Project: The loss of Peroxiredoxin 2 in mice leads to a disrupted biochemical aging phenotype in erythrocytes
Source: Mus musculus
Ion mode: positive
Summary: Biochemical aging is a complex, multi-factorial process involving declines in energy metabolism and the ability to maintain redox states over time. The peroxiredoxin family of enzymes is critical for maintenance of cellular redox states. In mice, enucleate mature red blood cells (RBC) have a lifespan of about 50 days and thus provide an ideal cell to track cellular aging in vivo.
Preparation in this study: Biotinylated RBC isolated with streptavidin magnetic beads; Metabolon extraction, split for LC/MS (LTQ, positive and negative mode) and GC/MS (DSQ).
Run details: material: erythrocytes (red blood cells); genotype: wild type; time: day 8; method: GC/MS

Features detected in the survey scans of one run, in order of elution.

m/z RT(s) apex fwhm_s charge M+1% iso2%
316.1 715 1.2e5 2 - - -
193.1 715 9.3e4 2 - - -
267.1 715 7.6e4 1 - - -
315.2 715 2.7e5 1 - - -
298.1 715 2.4e5 1 - - -
225.1 715 2.3e5 1 - - -
369.2 715 1.9e5 1 1 29 -
133.1 715 1.8e5 1 - - -
253.1 715 1.8e5 1 - - -
208.1 715 1.6e5 3 - - -
227.1 715 1.6e5 1 1 14 -
314.2 715 1.5e5 2 - - -
217.2 715 1.4e5 1 - - -
209.1 715 1.4e5 2 - - -
77.0 715 1.3e5 2 - - -
191.1 715 1.2e5 3 - - -
285.2 715 9.9e4 1 1 29 -
295.2 715 9.1e4 1 - - -
209.9 715 9.1e4 1 - - -
135.1 715 8.7e4 1 - - -
282.2 715 8.1e4 1 - - -
55.1 715 7.9e4 1 - - -
243.1 715 7.7e4 1 - - -
71.2 715 7.7e4 1 - - -
268.3 715 7.4e4 2 - - -
205.5 715 7.1e4 1 - - -
283.2 715 6.8e4 2 - - -
195.1 715 6.3e4 2 - - -
269.2 715 5.8e4 1 - - -
313.0 716 6.5e4 1 - - -
146.7 716 1.5e5 3 - - -
281.4 716 7.7e4 2 - - -
280.7 717 6.8e4 7 - - -
148.1 717 1.1e5 2 - - -
300.1 718 5.8e4 2 - - -
93.1 718 6.9e4 3 - - -
132.8 718 6.9e4 3 - - -
59.1 719 6.0e4 1 - - -
209.2 719 8.8e4 2 - - -
211.1 720 2.3e5 1 1 21 21
281.1 720 1.2e5 4 - - -
317.2 720 1.1e5 1 - - -
369.2 720 1.0e5 1 - - -
193.2 720 9.2e4 1 - - -
225.1 720 6.0e4 1 - - -
342.2 721 2.4e5 1 - - -
72.3 721 2.3e5 2 - - -
191.2 721 1.7e5 1 1 21 -
217.2 721 1.7e5 1 - - -
243.1 721 1.6e5 2 1 23 23
343.2 721 1.4e5 2 - - -
298.1 721 1.2e5 2 - - -
271.3 721 1.1e5 1 - - -
398.2 721 9.8e4 1 1 19 11
204.2 721 8.2e4 2 - - -
407.3 721 7.4e4 1 - - -
239.1 721 7.0e4 1 - - -
422.2 721 7.0e4 1 1 25 -
128.3 721 6.6e4 1 - - -
142.9 721 6.5e4 3 - - -
318.2 721 6.1e4 2 - - -
133.0 721 1.3e5 2 - - -
300.6 721 1.0e5 2 - - -
230.2 721 9.8e4 1 - - -
71.5 721 8.9e4 2 - - -
255.2 721 6.5e4 2 - - -
242.2 721 7.7e4 1 - - -
209.0 721 7.7e4 2 - - -
116.8 722 9.6e4 1 - - -
82.2 722 9.1e4 3 - - -
79.1 722 8.8e4 2 - - -
150.3 722 6.8e4 1 - - -
67.0 722 2.4e5 1 - - -
81.1 722 2.2e5 1 - - -
95.1 722 1.1e5 3 - - -
337.3 722 1.0e5 1 - - -
93.1 723 8.6e4 3 - - -
54.1 723 1.0e5 2 - - -
84.2 723 9.4e4 2 - - -
68.1 723 9.2e4 1 - - -
132.0 723 8.4e4 1 - - -
98.2 723 8.0e4 1 - - -
109.1 723 7.4e4 2 - - -
146.7 724 2.0e5 2 - - -
69.1 724 1.9e5 1 - - -
145.2 724 1.7e5 2 - - -
96.1 724 1.7e5 2 - - -
97.1 724 1.2e5 1 - - -
83.4 724 1.2e5 2 - - -
76.1 724 1.1e5 1 - - -
128.4 724 1.1e5 2 - - -
80.2 724 1.0e5 1 - - -
116.2 724 7.5e4 3 - - -
94.4 724 6.7e4 2 - - -
72.2 724 1.3e5 2 - - -
57.0 724 9.5e4 2 - - -
217.1 724 9.4e4 3 1 20 -
66.1 724 8.6e4 2 - - -
82.9 724 8.1e4 2 - - -
227.2 724 8.1e4 1 - - -
